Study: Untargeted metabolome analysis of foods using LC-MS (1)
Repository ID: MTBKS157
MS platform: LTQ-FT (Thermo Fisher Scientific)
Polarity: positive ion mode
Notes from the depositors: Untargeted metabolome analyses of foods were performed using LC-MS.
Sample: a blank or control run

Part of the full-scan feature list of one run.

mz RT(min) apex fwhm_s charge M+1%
244.189 62.66 2.9e3 15 - -
502.191 62.66 2.5e3 27 - -
789.138 62.69 4.5e3 10 - -
424.931 62.73 3.0e3 13 - -
394.579 62.73 2.6e3 12 - -
690.483 62.79 5.0e3 21 - -
440.267 62.79 4.0e3 93 - -
394.596 62.82 2.7e3 65 - -
394.604 62.89 2.9e3 11 - -
424.955 62.92 2.8e3 20 - -
392.287 62.95 3.4e3 28 - -
690.540 63.09 6.0e3 9 - -
613.817 63.09 5.9e3 22 - -
357.245 63.09 3.4e3 84 - -
613.802 63.13 6.1e3 9 - -
424.947 63.13 3.5e3 26 - -
460.357 63.13 3.1e3 55 - -
552.442 63.16 3.1e3 13 - -
373.240 63.19 2.7e3 27 - -
552.415 63.22 4.1e3 20 - -
396.259 63.22 3.1e3 29 - -
1104.791 63.22 2.7e3 9 - -
364.269 63.22 2.7e3 51 - -
920.669 63.22 2.7e3 20 - -
690.507 63.28 5.9e3 28 - -
552.408 63.28 3.7e3 11 - -
690.495 63.28 3.0e3 17 - -
198.185 63.28 2.7e3 63 - -
789.144 63.31 4.2e3 13 - -
392.287 63.34 3.4e3 26 - -
502.205 63.34 2.6e3 28 - -
424.950 63.38 2.8e3 35 - -
920.692 63.41 2.5e3 17 - -
552.424 63.44 4.4e3 28 - -
424.944 63.44 3.4e3 22 - -
1381.008 63.44 3.3e3 24 - -
360.237 63.47 2.8e3 24 - -
249.206 63.56 3.4e3 50 - -
343.266 63.56 2.7e3 44 - -
552.431 63.59 3.4e3 15 - -
789.153 63.62 5.2e3 11 - -
392.287 63.65 3.3e3 13 - -
789.135 63.68 4.1e3 13 - -
373.240 63.68 2.5e3 29 - -
1380.976 63.71 3.6e3 20 - -
460.348 63.71 2.8e3 28 - -
378.248 63.74 5.7e3 30 - -
789.158 63.74 4.7e3 24 - -
552.414 63.74 4.6e3 30 - -
394.587 63.74 3.6e3 18 - -
424.939 63.74 3.5e3 28 - -
392.264 63.80 2.8e3 31 - -
357.245 63.83 3.4e3 28 1 28
373.240 63.87 2.6e3 8 - -
334.186 63.87 2.5e3 24 - -
426.288 63.90 3.0e3 110 - -
325.210 63.90 2.6e3 20 - -
613.782 63.93 6.0e3 15 - -
789.143 63.93 5.1e3 17 - -
1380.952 63.93 3.5e3 13 - -
394.577 63.93 3.3e3 35 - -
424.933 63.93 2.9e3 28 - -
1104.780 63.93 2.6e3 17 - -
360.238 63.96 2.5e3 8 - -
613.807 63.99 5.7e3 20 - -
364.269 64.02 2.7e3 9 - -
424.921 64.05 2.7e3 11 - -
613.769 64.14 6.0e3 15 - -
552.393 64.14 3.7e3 36 - -
387.219 64.14 2.6e3 28 - -
341.250 64.14 2.5e3 13 - -
920.679 64.18 3.0e3 15 - -
424.920 64.21 3.2e3 11 - -
343.266 64.21 3.0e3 63 - -
249.206 64.21 3.0e3 47 - -
392.287 64.24 3.5e3 34 - -
394.569 64.24 3.3e3 34 - -
789.125 64.27 4.7e3 11 - -
341.250 64.27 3.0e3 9 - -
613.807 64.30 4.9e3 19 - -
364.269 64.30 3.4e3 39 - -
789.122 64.40 3.7e3 8 - -
341.250 64.40 2.6e3 13 - -
690.480 64.43 4.4e3 13 - -
1380.947 64.46 3.2e3 19 - -
424.929 64.46 3.2e3 47 - -
360.238 64.46 3.1e3 49 1 23
1104.775 64.46 2.5e3 26 - -
392.287 64.49 3.7e3 9 - -
552.413 64.52 4.1e3 24 - -
392.264 64.52 3.1e3 24 - -
422.256 64.55 2.6e3 37 - -
690.523 64.58 4.1e3 11 - -
613.802 64.58 4.1e3 15 - -
394.586 64.58 3.3e3 24 - -
552.405 64.61 4.4e3 22 - -
357.245 64.61 3.7e3 28 - -
920.657 64.61 3.0e3 52 - -
502.187 64.61 2.6e3 20 - -
378.248 64.64 6.0e3 460 1 27
789.140 64.64 5.0e3 20 - -
424.931 64.64 3.7e3 15 - -
394.579 64.64 3.4e3 36 - -
458.277 64.64 2.5e3 59 - -
396.259 64.67 2.8e3 58 - -
392.287 64.70 3.2e3 13 - -
394.571 64.74 3.3e3 26 - -
373.240 64.74 2.9e3 34 - -
789.125 64.77 5.3e3 21 - -
460.328 64.77 2.8e3 17 - -
502.178 64.77 2.8e3 13 - -
552.395 64.80 4.8e3 19 - -
424.922 64.80 3.5e3 11 - -
364.269 64.80 2.9e3 11 - -
341.250 64.80 2.8e3 38 - -
1104.758 64.80 2.8e3 17 - -
920.640 64.80 2.8e3 17 - -
360.238 64.80 2.6e3 25 - -
392.287 64.83 3.3e3 8 - -
690.472 64.86 5.7e3 13 - -
613.758 64.86 5.2e3 13 - -
552.381 64.86 3.5e3 11 - -
440.267 64.89 3.7e3 60 - -
357.245 64.89 3.4e3 21 - -
426.288 64.89 3.0e3 36 - -
460.334 64.89 2.9e3 30 - -
690.463 64.92 3.6e3 9 - -
343.266 64.92 3.4e3 27 - -
552.388 64.92 3.1e3 19 - -
613.750 64.92 2.5e3 15 - -
1380.928 64.96 3.7e3 19 - -
357.245 64.99 3.4e3 18 - -
359.261 64.99 2.7e3 76 - -
690.501 65.06 6.1e3 19 - -
613.791 65.06 5.2e3 16 - -
789.143 65.06 4.3e3 20 - -
440.267 65.09 3.8e3 54 - -
392.287 65.09 3.5e3 44 - -
1380.961 65.09 3.3e3 10 - -
552.413 65.09 3.2e3 22 - -
422.256 65.09 2.6e3 32 - -
1104.785 65.09 2.5e3 10 - -
789.155 65.12 4.0e3 12 - -
322.186 65.12 3.3e3 14 - -
408.277 65.15 3.7e3 25 - -
355.229 65.22 2.7e3 32 - -
392.264 65.22 2.6e3 33 - -
690.476 65.26 4.5e3 6 - -
613.759 65.29 4.2e3 6 - -
364.269 65.29 2.9e3 18 - -
789.128 65.32 5.2e3 20 - -
552.397 65.32 4.6e3 22 - -
424.926 65.32 3.9e3 14 - -
322.186 65.32 3.9e3 22 - -
394.572 65.32 3.7e3 43 - -
460.332 65.32 3.1e3 20 - -
920.641 65.32 3.0e3 38 - -
1104.759 65.32 2.8e3 26 - -
502.179 65.32 2.7e3 36 - -
789.117 65.36 5.1e3 20 - -
424.921 65.36 3.8e3 22 - -
394.567 65.36 3.7e3 20 - -
1380.929 65.36 3.4e3 18 - -
343.266 65.42 3.7e3 36 - -
341.250 65.42 3.5e3 22 - -
364.269 65.42 2.9e3 8 - -
552.385 65.52 4.3e3 8 - -
424.917 65.52 3.3e3 34 - -
426.288 65.52 3.0e3 42 - -
392.264 65.52 2.6e3 57 - -
346.258 65.56 2.5e3 66 - -
341.250 65.59 3.2e3 23 - -
789.126 65.59 3.2e3 16 - -
343.266 65.59 3.0e3 22 - -
396.259 65.59 2.8e3 14 - -
390.266 65.59 2.5e3 30 - -
789.144 65.62 4.5e3 36 - -
424.933 65.62 3.4e3 22 - -
690.473 65.69 4.2e3 10 - -
364.269 65.69 2.8e3 23 - -
355.230 65.69 2.7e3 20 - -
322.186 65.72 3.9e3 18 - -
392.287 65.75 3.4e3 21 - -
920.685 65.75 2.8e3 14 - -
357.245 65.79 3.8e3 38 - -
394.585 65.82 2.8e3 13 - -
373.240 65.88 3.4e3 49 1 21
789.164 65.91 4.8e3 26 - -
552.427 65.91 3.8e3 8 - -
424.944 65.91 3.6e3 23 - -
394.593 65.91 3.3e3 14 - -
364.269 65.98 3.4e3 15 - -
359.261 65.98 3.2e3 51 - -
440.267 66.01 3.9e3 50 - -
355.230 66.01 3.7e3 26 - -
458.277 66.01 2.7e3 17 - -
249.206 66.04 3.1e3 42 - -
552.391 66.07 4.7e3 15 - -
424.921 66.07 4.1e3 22 - -
394.571 66.07 3.8e3 24 - -
